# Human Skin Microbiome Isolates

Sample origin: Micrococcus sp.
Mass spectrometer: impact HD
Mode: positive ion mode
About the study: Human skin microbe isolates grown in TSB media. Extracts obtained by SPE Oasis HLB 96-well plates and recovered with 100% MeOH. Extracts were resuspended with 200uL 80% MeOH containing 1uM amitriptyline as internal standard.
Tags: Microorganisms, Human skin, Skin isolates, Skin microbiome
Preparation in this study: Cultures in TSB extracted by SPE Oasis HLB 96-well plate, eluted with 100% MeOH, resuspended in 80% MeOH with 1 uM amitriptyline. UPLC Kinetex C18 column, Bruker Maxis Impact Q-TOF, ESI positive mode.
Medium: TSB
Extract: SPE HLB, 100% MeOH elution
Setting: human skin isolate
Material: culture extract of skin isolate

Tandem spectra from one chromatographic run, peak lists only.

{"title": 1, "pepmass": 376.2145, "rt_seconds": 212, "Mz": [174.104, 263.124, 106.032, 217.114, 231.131, 118.034, 175.108, 91.019, 264.126, 70.026, 259.128, 218.116, 232.135, 180.091, 330.160, 86.061, 107.036, 132.052], "y": [100.0, 40.6, 28.0, 27.3, 22.7, 20.3, 14.6, 7.1, 6.7, 6.2, 5.5, 4.2, 4.2, 4.2, 4.0, 3.5, 3.1, 3.0]}

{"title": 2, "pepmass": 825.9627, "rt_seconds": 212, "Mz": [344.172, 725.421, 583.323, 227.085, 707.410, 726.424, 230.096, 345.173, 296.184, 584.325, 331.150, 626.351, 244.112, 395.258, 708.410, 199.086, 455.261, 229.100], "y": [100.0, 51.0, 44.8, 28.8, 23.8, 22.3, 19.9, 19.6, 17.1, 16.8, 16.3, 16.2, 15.9, 12.9, 12.8, 12.7, 12.0, 10.1]}

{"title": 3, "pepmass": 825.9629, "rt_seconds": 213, "Mz": [344.172, 583.324, 725.421, 244.112, 227.084, 230.095, 707.410, 296.183, 584.326, 726.424, 331.151, 345.175, 626.350, 455.260, 229.136, 199.087, 395.258, 326.195], "y": [100.0, 44.6, 42.4, 31.9, 31.2, 24.2, 21.3, 20.5, 18.4, 18.0, 16.2, 16.1, 15.3, 13.1, 13.1, 12.0, 11.9, 11.6]}

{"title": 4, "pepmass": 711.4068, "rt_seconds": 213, "Mz": [344.171, 227.084, 583.323, 496.310, 397.237, 199.087, 345.175, 298.164, 229.100, 584.326, 229.137, 455.261, 326.197, 342.171, 497.311, 247.112, 211.125, 296.184], "y": [100.0, 40.2, 30.4, 25.1, 22.6, 20.9, 19.8, 14.4, 12.3, 11.4, 11.1, 10.5, 10.4, 9.0, 7.5, 7.3, 7.3, 6.7]}

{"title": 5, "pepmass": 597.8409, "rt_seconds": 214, "Mz": [247.102, 275.099, 211.124, 326.196, 183.127, 116.040, 344.171, 283.094, 583.322, 229.136, 255.096, 244.112, 227.085, 372.158, 455.260, 342.171, 142.096, 360.181], "y": [100.0, 84.7, 80.1, 56.8, 54.8, 48.6, 45.3, 40.6, 35.8, 35.0, 30.3, 30.1, 29.1, 28.7, 28.1, 28.1, 23.0, 22.4]}

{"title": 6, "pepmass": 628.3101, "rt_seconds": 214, "Mz": [275.100, 183.127, 229.136, 211.124, 303.097, 400.154, 326.195, 116.040, 70.026, 374.177, 276.103, 274.116, 187.085, 302.111, 230.141, 184.130, 110.039, 304.100], "y": [100.0, 84.4, 67.2, 62.9, 50.8, 23.2, 22.0, 21.7, 20.2, 16.0, 15.6, 15.4, 14.3, 10.0, 9.6, 9.0, 8.7, 8.2]}

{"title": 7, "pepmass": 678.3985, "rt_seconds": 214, "Mz": [230.095, 325.130, 353.188, 211.125, 212.098, 183.127, 325.192, 353.125, 326.196, 229.137, 326.132, 116.039, 70.026, 678.400, 185.085, 354.191, 355.177, 213.067], "y": [100.0, 86.6, 62.3, 47.8, 47.1, 42.0, 39.6, 32.4, 31.5, 28.4, 18.3, 14.8, 14.5, 14.4, 14.1, 14.1, 13.1, 10.9]}

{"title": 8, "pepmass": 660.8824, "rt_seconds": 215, "Mz": [344.172, 227.084, 296.184, 583.323, 197.108, 199.087, 395.258, 345.175, 455.260, 342.171, 229.100, 169.110, 584.326, 247.112, 492.314, 245.100, 70.026, 297.187], "y": [100.0, 52.1, 39.3, 33.4, 29.7, 27.5, 18.4, 18.1, 17.5, 17.5, 16.8, 16.1, 11.9, 9.6, 8.9, 8.6, 8.5, 7.4]}

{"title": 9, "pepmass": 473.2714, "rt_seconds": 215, "Mz": [231.131, 174.104, 215.118, 215.100, 360.183, 259.129, 118.035, 232.134, 361.185, 175.108, 243.096, 260.132, 70.026, 216.121, 145.074, 216.103, 91.019, 473.272], "y": [100.0, 87.9, 51.2, 50.9, 43.2, 41.3, 30.0, 18.4, 13.2, 12.1, 11.9, 11.2, 9.8, 8.7, 7.8, 7.2, 6.5, 6.5]}

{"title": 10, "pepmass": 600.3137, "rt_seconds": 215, "Mz": [247.103, 183.126, 275.099, 211.124, 229.136, 248.104, 116.040, 326.195, 372.158, 276.102, 70.026, 180.017, 212.127, 263.123, 360.182, 184.130, 342.171, 227.084], "y": [100.0, 50.5, 44.4, 35.8, 16.9, 15.5, 13.6, 11.6, 9.2, 8.2, 7.3, 6.4, 5.8, 5.7, 5.1, 5.0, 4.8, 4.7]}

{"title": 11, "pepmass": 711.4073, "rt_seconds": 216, "Mz": [229.136, 344.172, 244.112, 326.196, 227.084, 383.220, 200.118, 211.125, 245.100, 583.323, 230.097, 199.087, 183.127, 116.040, 496.308, 345.172, 633.331, 86.061], "y": [100.0, 76.3, 63.0, 51.6, 38.3, 37.2, 33.7, 33.0, 32.1, 30.2, 26.6, 23.4, 22.9, 22.3, 20.3, 17.2, 17.0, 16.3]}

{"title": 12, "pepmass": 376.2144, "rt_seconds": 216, "Mz": [174.104, 263.123, 106.033, 217.114, 231.131, 118.034, 175.107, 91.019, 264.127, 259.128, 145.074, 218.117, 132.052, 232.134, 107.036, 160.086, 185.048, 164.047], "y": [100.0, 45.3, 32.7, 26.5, 24.8, 22.9, 15.1, 9.5, 6.6, 5.0, 3.8, 3.7, 3.5, 3.4, 2.9, 2.4, 2.4, 2.3]}

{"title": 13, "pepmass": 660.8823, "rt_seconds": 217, "Mz": [344.171, 245.097, 583.322, 227.085, 296.183, 197.107, 455.261, 342.171, 229.136, 199.087, 169.109, 584.324, 345.174, 395.258, 70.026, 229.100, 555.329, 217.114], "y": [100.0, 74.0, 57.1, 53.4, 50.6, 41.7, 31.6, 30.7, 29.4, 25.5, 24.6, 23.3, 20.6, 19.3, 19.0, 18.5, 12.2, 11.9]}

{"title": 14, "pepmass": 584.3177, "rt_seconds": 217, "Mz": [231.106, 183.127, 259.103, 211.124, 229.136, 326.196, 232.110, 116.040, 184.129, 164.021, 70.026, 260.105, 356.162, 212.127, 263.124, 360.182, 255.096, 327.199], "y": [100.0, 45.7, 36.9, 34.7, 19.6, 18.4, 15.6, 13.6, 7.2, 7.1, 7.1, 6.8, 6.2, 5.4, 3.1, 3.1, 3.0, 2.9]}

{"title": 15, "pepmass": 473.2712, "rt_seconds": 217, "Mz": [231.130, 174.104, 215.120, 229.136, 70.026, 259.129, 215.098, 360.184, 120.051, 116.040, 170.130, 232.133, 86.061, 183.126, 310.107, 130.038, 110.040, 245.111], "y": [100.0, 78.4, 61.9, 58.0, 54.1, 50.0, 48.4, 43.3, 41.7, 41.2, 31.8, 28.7, 24.4, 22.2, 21.5, 19.5, 18.9, 18.9]}

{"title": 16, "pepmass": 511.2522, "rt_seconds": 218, "Mz": [227.100, 255.097, 283.094, 228.103, 256.100, 130.036, 229.137, 284.097, 70.026, 158.034, 229.106, 257.102, 131.039, 268.093, 230.140], "y": [100.0, 80.1, 17.8, 17.8, 16.9, 14.9, 7.2, 4.0, 3.4, 1.6, 1.5, 1.5, 1.1, 1.1, 1.0]}

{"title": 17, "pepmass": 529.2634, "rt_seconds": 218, "Mz": [255.097, 227.100, 283.094, 256.100, 228.103, 229.136, 130.036, 284.097, 70.026, 380.152, 230.139, 257.103, 183.126, 229.106, 158.034], "y": [100.0, 90.6, 24.7, 19.8, 15.8, 13.0, 9.1, 6.5, 2.8, 2.0, 1.9, 1.7, 1.2, 1.2, 1.2]}

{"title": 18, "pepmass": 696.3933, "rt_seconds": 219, "Mz": [245.097, 583.323, 200.119, 342.171, 229.136, 455.261, 584.325, 326.195, 246.101, 638.352, 472.287, 70.026, 228.116, 183.127, 211.125, 427.264, 244.112, 255.097], "y": [100.0, 38.4, 30.3, 21.6, 21.3, 16.3, 14.2, 12.6, 12.0, 11.7, 9.0, 8.7, 8.6, 8.5, 8.1, 7.9, 7.4, 6.9]}

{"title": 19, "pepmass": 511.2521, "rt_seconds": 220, "Mz": [227.100, 255.097, 228.103, 283.094, 130.036, 256.100, 229.137, 268.056, 70.027, 335.140, 284.097, 267.073, 268.093, 131.040, 158.035, 250.044, 252.133, 229.106], "y": [100.0, 77.3, 17.9, 16.5, 15.7, 15.0, 7.0, 6.2, 4.5, 4.2, 3.9, 3.2, 2.4, 2.0, 1.8, 1.5, 1.4, 1.4]}

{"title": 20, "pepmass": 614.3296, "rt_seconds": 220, "Mz": [261.119, 183.127, 289.116, 211.124, 259.103, 611.317, 262.122, 326.196, 116.040, 229.137, 612.319, 194.034, 498.230, 290.119, 386.175, 231.105, 461.271, 70.026], "y": [100.0, 40.9, 37.8, 34.1, 26.4, 24.8, 16.8, 13.0, 12.3, 11.7, 11.1, 8.5, 7.8, 7.2, 7.1, 7.0, 6.6, 6.1]}

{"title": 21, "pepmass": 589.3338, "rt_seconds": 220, "Mz": [326.196, 236.122, 229.136, 219.094, 151.024, 327.200, 237.123, 163.025, 230.141, 264.119, 70.026, 184.053, 220.096, 183.126, 116.039, 245.108, 319.132, 195.091], "y": [100.0, 86.4, 85.4, 47.4, 25.8, 23.3, 16.7, 16.4, 12.7, 12.2, 11.3, 9.6, 7.5, 6.7, 6.4, 5.5, 4.9, 4.7]}

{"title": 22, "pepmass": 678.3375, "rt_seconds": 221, "Mz": [325.130, 183.127, 353.126, 211.124, 326.196, 326.133, 258.046, 354.129, 116.040, 450.182, 229.137, 212.127, 184.130, 327.199, 240.034, 563.272, 70.027, 451.186], "y": [100.0, 48.9, 48.6, 46.3, 18.9, 18.6, 18.1, 11.5, 9.6, 8.9, 7.4, 6.1, 5.7, 4.2, 3.8, 3.6, 3.1, 3.0]}

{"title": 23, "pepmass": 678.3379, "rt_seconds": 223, "Mz": [325.130, 183.127, 353.126, 211.124, 326.133, 258.047, 326.196, 354.129, 116.040, 229.137, 450.183, 184.130, 212.127, 327.199, 70.026, 563.271, 240.034, 451.185], "y": [100.0, 47.1, 46.9, 42.2, 19.8, 19.6, 17.3, 11.4, 10.3, 9.4, 8.2, 6.6, 5.8, 4.4, 3.8, 3.6, 3.6, 2.8]}

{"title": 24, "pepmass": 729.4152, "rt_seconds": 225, "Mz": [344.171, 583.323, 227.084, 200.119, 229.136, 584.326, 342.172, 455.261, 199.087, 638.352, 345.174, 229.101, 211.124, 326.197, 245.109, 244.112, 326.160, 70.026], "y": [100.0, 68.7, 44.7, 37.9, 34.4, 27.2, 25.3, 24.0, 22.1, 20.9, 20.7, 19.6, 18.8, 18.6, 14.2, 13.7, 13.5, 13.5]}

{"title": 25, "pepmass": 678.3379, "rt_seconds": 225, "Mz": [325.130, 183.126, 211.124, 353.125, 229.137, 326.196, 258.046, 326.133, 116.040, 244.112, 354.129, 70.026, 212.128, 245.097, 450.183, 473.272, 327.198, 184.131], "y": [100.0, 54.9, 49.7, 42.8, 34.1, 26.5, 20.5, 18.9, 15.6, 10.5, 10.5, 9.2, 8.2, 7.7, 7.6, 7.3, 6.7, 6.2]}

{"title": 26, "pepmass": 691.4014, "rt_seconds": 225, "Mz": [211.124, 326.197, 363.194, 250.102, 344.171, 183.126, 583.323, 688.404, 229.137, 573.339, 227.085, 689.407, 455.260, 460.250, 222.104, 199.087, 364.197, 574.341], "y": [100.0, 95.2, 92.6, 83.3, 69.3, 63.7, 60.4, 60.3, 53.4, 52.7, 38.9, 34.0, 28.3, 28.1, 27.8, 26.2, 25.0, 24.5]}

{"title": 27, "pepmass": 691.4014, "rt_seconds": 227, "Mz": [211.124, 363.194, 250.102, 326.196, 688.404, 183.127, 573.338, 229.137, 460.251, 689.407, 222.105, 344.171, 335.197, 364.198, 574.341, 116.040, 327.199, 583.324], "y": [100.0, 90.0, 88.5, 82.0, 53.7, 48.1, 47.4, 33.6, 31.2, 30.2, 27.8, 21.2, 21.0, 19.6, 19.6, 19.0, 18.1, 15.5]}

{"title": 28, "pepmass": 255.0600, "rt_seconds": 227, "Mz": [181.053, 227.063, 209.051, 154.039, 182.055, 228.066, 210.055, 155.042, 255.059, 237.048, 180.043], "y": [100.0, 79.4, 46.2, 21.2, 10.6, 9.4, 6.3, 2.9, 2.8, 2.4, 1.7]}

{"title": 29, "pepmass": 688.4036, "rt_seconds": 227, "Mz": [250.103, 363.193, 211.124, 183.127, 222.105, 326.196, 229.137, 573.339, 460.251, 688.404, 116.040, 335.197, 364.197, 245.110, 251.105, 574.340, 344.171, 212.127], "y": [100.0, 77.2, 74.8, 64.5, 49.6, 44.6, 31.2, 25.2, 22.6, 21.7, 21.3, 20.5, 17.4, 14.6, 13.7, 13.3, 10.8, 10.7]}

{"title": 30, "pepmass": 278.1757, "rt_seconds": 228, "Mz": [191.064, 233.114, 218.090, 117.039, 105.037, 205.080, 91.019, 155.059, 179.062, 204.072, 203.065, 278.176, 178.055, 192.069, 129.041, 193.079, 115.023, 234.118], "y": [100.0, 68.1, 65.0, 59.8, 53.5, 49.8, 48.1, 35.2, 35.2, 32.2, 31.8, 30.1, 28.3, 27.3, 21.7, 14.8, 13.9, 12.3]}

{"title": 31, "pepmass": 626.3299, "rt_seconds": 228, "Mz": [273.120, 301.117, 183.127, 211.124, 274.123, 398.174, 326.196, 206.036, 302.120, 623.031, 116.040, 229.137, 184.130, 212.127, 399.177, 70.026, 188.023, 178.038], "y": [100.0, 59.3, 51.9, 42.2, 16.7, 16.7, 14.1, 13.3, 11.3, 11.0, 9.4, 8.1, 7.3, 6.0, 4.6, 4.5, 4.3, 3.6]}

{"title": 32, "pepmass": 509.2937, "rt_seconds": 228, "Mz": [281.135, 70.027, 273.120, 116.040, 156.077, 282.140, 183.128, 229.137, 206.035, 301.119, 120.051, 253.138, 245.099, 110.041, 326.193, 227.098, 211.125, 274.120], "y": [100.0, 48.9, 47.1, 30.2, 24.3, 23.4, 19.4, 18.0, 12.4, 10.2, 9.6, 8.4, 7.7, 7.7, 7.2, 6.9, 6.8, 6.3]}

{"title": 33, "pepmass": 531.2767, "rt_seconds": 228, "Mz": [531.276, 434.220, 229.137, 348.178, 321.130, 388.214, 251.120, 280.130, 273.119, 435.224, 116.040, 70.027, 206.035, 308.127, 138.025, 155.055, 349.185, 266.113], "y": [100.0, 33.7, 19.8, 18.1, 17.5, 15.0, 11.2, 10.7, 9.0, 8.6, 7.0, 5.7, 5.5, 4.4, 4.3, 3.9, 3.8, 3.8]}

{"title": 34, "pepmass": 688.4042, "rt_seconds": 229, "Mz": [250.102, 183.126, 211.124, 326.196, 363.193, 229.137, 222.104, 116.040, 245.098, 460.251, 573.337, 244.114, 335.196, 688.402, 327.199, 364.196, 251.105, 70.026], "y": [100.0, 81.6, 81.6, 76.8, 74.1, 69.4, 52.6, 34.3, 28.5, 26.7, 25.7, 19.8, 19.4, 18.0, 17.9, 17.8, 17.3, 14.9]}

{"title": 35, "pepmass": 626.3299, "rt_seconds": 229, "Mz": [273.120, 183.127, 301.117, 211.124, 274.123, 206.036, 398.174, 326.196, 623.031, 302.120, 116.040, 229.136, 184.130, 70.027, 212.127, 188.023, 178.038, 399.178], "y": [100.0, 51.9, 51.4, 37.4, 17.1, 15.1, 13.4, 11.5, 10.9, 10.2, 9.8, 7.9, 6.2, 5.4, 5.1, 5.0, 3.8, 3.6]}

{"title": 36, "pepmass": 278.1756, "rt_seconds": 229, "Mz": [191.064, 233.114, 218.090, 117.039, 205.081, 105.037, 91.019, 155.060, 278.176, 179.062, 203.065, 204.072, 178.055, 192.069, 129.041, 193.078, 115.023, 234.118], "y": [100.0, 77.8, 69.1, 65.1, 51.7, 50.5, 44.3, 37.8, 36.6, 35.8, 31.8, 30.8, 29.7, 28.4, 24.3, 16.9, 14.2, 11.5]}

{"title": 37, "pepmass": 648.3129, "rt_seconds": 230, "Mz": [648.313, 551.257, 645.358, 229.136, 295.103, 348.179, 505.249, 646.362, 438.169, 552.260, 244.112, 183.127, 116.040, 461.271, 532.272, 323.099, 326.194, 70.026], "y": [100.0, 23.1, 19.2, 13.3, 11.3, 10.4, 9.7, 8.6, 8.2, 6.6, 5.2, 4.9, 4.8, 4.4, 4.3, 3.5, 3.4, 3.3]}

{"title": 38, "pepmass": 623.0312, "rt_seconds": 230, "Mz": [273.120, 301.117, 183.127, 211.124, 623.032, 540.004, 326.196, 229.137, 398.175, 206.036, 274.123, 477.986, 558.015, 116.040, 475.988, 393.963, 302.119, 455.983], "y": [100.0, 59.8, 51.5, 39.1, 33.1, 31.9, 17.8, 17.3, 14.7, 13.9, 12.4, 12.2, 10.7, 10.3, 7.0, 6.8, 6.7, 6.0]}

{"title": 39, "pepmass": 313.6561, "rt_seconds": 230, "Mz": [273.120, 206.036, 178.038, 116.040, 274.123, 188.023, 301.117, 185.048, 70.027, 205.051, 207.038, 160.025, 86.061, 231.071, 167.037, 217.052, 255.109, 213.046], "y": [100.0, 36.6, 20.9, 18.1, 17.7, 12.7, 11.1, 10.0, 9.4, 5.3, 4.8, 4.6, 4.1, 3.9, 3.7, 3.7, 3.4, 3.4]}

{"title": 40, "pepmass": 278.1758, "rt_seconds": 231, "Mz": [191.064, 233.114, 117.039, 218.089, 105.037, 91.019, 205.081, 155.060, 204.072, 179.062, 178.055, 278.175, 203.065, 192.069, 129.041, 115.023, 193.079, 217.082], "y": [100.0, 65.2, 64.7, 63.0, 57.0, 54.7, 52.4, 37.9, 36.2, 34.8, 33.6, 31.6, 31.5, 25.0, 22.1, 15.0, 14.2, 11.5]}

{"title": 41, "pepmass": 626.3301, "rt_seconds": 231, "Mz": [273.120, 623.032, 183.127, 301.116, 211.124, 229.136, 274.123, 326.196, 624.034, 206.036, 116.039, 398.174, 302.119, 70.026, 541.008, 230.095, 184.130, 282.130], "y": [100.0, 66.0, 57.0, 53.4, 41.0, 28.8, 16.7, 14.5, 14.0, 13.3, 13.1, 12.7, 10.8, 9.6, 7.5, 6.6, 6.0, 5.6]}

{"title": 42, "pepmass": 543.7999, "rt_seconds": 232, "Mz": [229.137, 116.040, 183.127, 233.122, 261.118, 230.141, 70.026, 215.119, 358.176, 211.125, 282.072, 324.087, 296.089, 505.252, 386.176, 252.060, 533.249, 217.112], "y": [100.0, 74.3, 26.4, 21.9, 21.5, 17.7, 16.7, 16.5, 15.3, 15.1, 14.3, 12.2, 12.2, 11.4, 11.4, 10.5, 10.0, 9.9]}

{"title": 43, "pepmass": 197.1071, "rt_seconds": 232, "Mz": [154.047, 124.082, 70.027, 197.108, 98.027, 169.110, 153.039, 100.042, 72.042, 141.110, 111.995, 137.043, 180.078, 133.022, 126.050, 91.019, 181.055, 106.975], "y": [100.0, 63.7, 51.4, 45.5, 42.7, 31.1, 28.0, 11.8, 9.2, 9.0, 6.3, 6.2, 6.0, 5.7, 4.9, 4.8, 4.7, 4.6]}

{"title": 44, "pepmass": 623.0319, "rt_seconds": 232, "Mz": [540.003, 623.031, 477.985, 558.015, 475.989, 393.962, 455.983, 229.137, 413.969, 326.197, 415.967, 331.942, 351.951, 273.121, 541.007, 183.127, 289.929, 457.978], "y": [100.0, 88.5, 39.3, 32.3, 24.5, 24.4, 21.9, 19.5, 15.3, 14.5, 14.4, 12.6, 9.9, 9.8, 9.6, 8.0, 7.9, 7.8]}

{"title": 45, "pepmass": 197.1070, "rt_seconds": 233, "Mz": [154.047, 98.027, 124.082, 70.026, 197.108, 169.109, 153.040, 72.042, 141.111, 100.044, 124.990, 137.048, 132.927, 180.081, 105.036, 155.054, 98.941, 111.997], "y": [100.0, 36.2, 32.9, 32.5, 29.3, 25.0, 17.7, 14.6, 13.2, 8.4, 7.2, 6.8, 5.4, 5.3, 5.0, 4.9, 4.1, 3.5]}

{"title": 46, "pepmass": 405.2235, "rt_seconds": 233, "Mz": [342.206, 244.113, 223.126, 147.050, 243.131, 324.197, 239.158, 130.036, 370.203, 229.116, 70.026, 227.084, 293.174, 211.160, 391.262, 169.110, 352.191, 348.101], "y": [100.0, 86.4, 84.0, 74.6, 60.8, 59.7, 55.9, 53.0, 52.6, 47.0, 42.0, 39.0, 37.6, 36.0, 33.8, 31.9, 31.3, 26.4]}

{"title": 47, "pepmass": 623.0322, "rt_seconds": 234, "Mz": [540.004, 623.031, 477.985, 558.016, 393.963, 475.990, 455.983, 413.970, 415.966, 331.944, 229.137, 541.007, 351.951, 289.929, 326.197, 457.979, 353.945, 290.914], "y": [100.0, 96.9, 40.8, 34.1, 23.6, 19.8, 19.1, 17.5, 13.0, 12.9, 11.9, 10.3, 9.4, 9.1, 8.8, 6.1, 5.3, 5.1]}

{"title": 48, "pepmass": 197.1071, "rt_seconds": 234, "Mz": [154.047, 197.108, 124.082, 98.026, 169.110, 70.026, 153.040, 72.042, 141.111, 155.050, 127.058, 125.042, 124.990, 152.081, 137.042], "y": [100.0, 54.3, 44.6, 43.6, 43.1, 32.0, 26.3, 17.9, 11.7, 10.1, 7.7, 7.4, 6.3, 5.3, 4.8]}

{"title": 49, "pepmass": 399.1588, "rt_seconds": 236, "Mz": [266.113, 185.049, 213.046, 267.117, 248.101, 167.036, 195.034, 186.052, 214.049, 249.105, 168.039, 294.110, 268.119, 181.054, 325.128, 221.088], "y": [100.0, 35.8, 23.8, 21.2, 15.3, 14.5, 6.5, 5.2, 3.5, 3.2, 2.5, 2.1, 1.9, 1.6, 1.1, 1.0]}

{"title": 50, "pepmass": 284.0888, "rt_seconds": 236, "Mz": [185.048, 167.036, 238.079, 213.046, 168.040, 186.052, 140.022, 195.034, 214.049, 239.082, 284.090, 141.026], "y": [100.0, 79.7, 19.3, 19.0, 10.9, 9.1, 9.0, 7.0, 2.3, 2.1, 1.7, 1.1]}

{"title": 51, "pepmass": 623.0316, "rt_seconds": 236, "Mz": [540.004, 623.032, 477.985, 558.015, 475.990, 393.962, 455.983, 413.970, 415.966, 331.943, 541.006, 351.949, 229.137, 289.929, 457.978, 395.960, 353.945, 183.127], "y": [100.0, 94.7, 35.1, 34.3, 22.7, 21.5, 20.5, 13.0, 12.8, 10.2, 9.2, 8.9, 7.3, 6.8, 5.4, 5.2, 4.5, 4.4]}

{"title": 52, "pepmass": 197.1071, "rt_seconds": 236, "Mz": [154.048, 98.026, 124.083, 70.026, 197.106, 169.108, 72.042, 100.042, 155.049, 180.082, 141.110, 153.041, 111.996, 125.041, 167.036, 124.990, 140.992, 182.056], "y": [100.0, 49.2, 39.6, 36.0, 35.4, 24.4, 15.1, 14.9, 10.3, 10.2, 9.1, 7.2, 6.9, 6.8, 6.8, 6.4, 4.8, 4.5]}

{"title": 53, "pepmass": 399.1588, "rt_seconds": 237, "Mz": [266.113, 185.049, 213.046, 267.116, 248.102, 167.036, 195.034, 186.052, 249.105, 214.049, 325.129, 294.111, 258.047, 268.121, 181.053, 168.039, 221.088, 196.036], "y": [100.0, 34.2, 22.2, 21.6, 16.9, 13.8, 6.2, 3.9, 3.8, 3.8, 3.3, 2.6, 2.3, 2.1, 2.0, 1.7, 1.4, 1.2]}

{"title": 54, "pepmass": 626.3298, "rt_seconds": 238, "Mz": [273.120, 183.127, 301.116, 211.124, 623.032, 206.036, 398.174, 274.123, 326.196, 116.040, 188.023, 302.119, 229.136, 184.130, 70.026, 212.127, 624.033, 399.178], "y": [100.0, 78.0, 66.9, 62.4, 41.1, 22.7, 21.7, 17.9, 17.6, 15.5, 14.3, 12.1, 11.9, 9.4, 8.3, 8.3, 7.5, 6.5]}

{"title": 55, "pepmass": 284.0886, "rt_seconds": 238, "Mz": [185.049, 167.036, 238.079, 213.046, 186.052, 140.021, 168.039, 195.034, 239.082, 214.051, 120.050, 181.053, 130.973, 141.024, 169.041], "y": [100.0, 88.7, 22.3, 20.5, 14.4, 9.8, 9.4, 7.8, 2.6, 2.5, 1.7, 1.5, 1.4, 1.3, 1.0]}

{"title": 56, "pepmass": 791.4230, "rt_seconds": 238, "Mz": [229.137, 325.130, 353.127, 183.126, 439.286, 230.139, 211.124, 450.183, 326.133, 354.128, 563.272, 258.046, 326.197, 244.111, 791.418, 70.026, 440.288, 451.185], "y": [100.0, 74.9, 64.8, 29.6, 16.7, 16.2, 15.5, 14.6, 12.5, 11.7, 10.2, 8.7, 7.9, 5.6, 5.5, 4.2, 4.0, 3.7]}

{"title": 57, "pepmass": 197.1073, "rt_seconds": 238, "Mz": [154.048, 70.026, 98.026, 169.110, 124.082, 197.107, 153.040, 72.043, 141.111, 121.048, 99.031, 100.044, 180.081, 155.051, 158.005, 126.051, 137.041, 132.931], "y": [100.0, 41.7, 38.9, 34.6, 33.7, 26.0, 16.9, 13.4, 8.9, 8.0, 7.9, 7.1, 7.0, 5.8, 5.8, 5.3, 5.2, 4.9]}

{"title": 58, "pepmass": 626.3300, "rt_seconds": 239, "Mz": [273.120, 183.127, 301.117, 211.124, 206.036, 188.023, 274.123, 398.174, 116.040, 623.031, 326.196, 302.119, 70.026, 229.136, 184.130, 212.128, 399.177, 624.033], "y": [100.0, 76.5, 59.7, 50.5, 26.0, 17.1, 16.8, 16.7, 15.9, 14.6, 13.0, 11.0, 10.6, 10.0, 9.3, 6.4, 4.4, 3.2]}

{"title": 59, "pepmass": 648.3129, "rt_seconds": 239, "Mz": [648.312, 551.257, 505.251, 324.086, 438.168, 552.258, 229.137, 348.179, 296.090, 251.121, 217.098, 506.255, 183.127, 70.026, 244.111, 211.124, 439.171, 297.119], "y": [100.0, 20.8, 11.3, 10.0, 7.5, 6.5, 6.1, 5.6, 4.2, 4.2, 3.5, 3.0, 2.9, 2.6, 2.6, 2.5, 2.3, 2.2]}

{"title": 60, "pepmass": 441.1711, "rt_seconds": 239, "Mz": [266.113, 185.049, 280.130, 213.046, 267.117, 296.090, 167.037, 248.101, 212.062, 195.034, 281.134, 294.109, 186.052, 297.094, 214.051, 324.087, 249.107, 229.137], "y": [100.0, 31.0, 24.5, 23.7, 22.1, 22.0, 12.4, 10.5, 6.2, 6.1, 4.4, 4.2, 4.0, 3.7, 3.5, 2.6, 2.3, 1.9]}
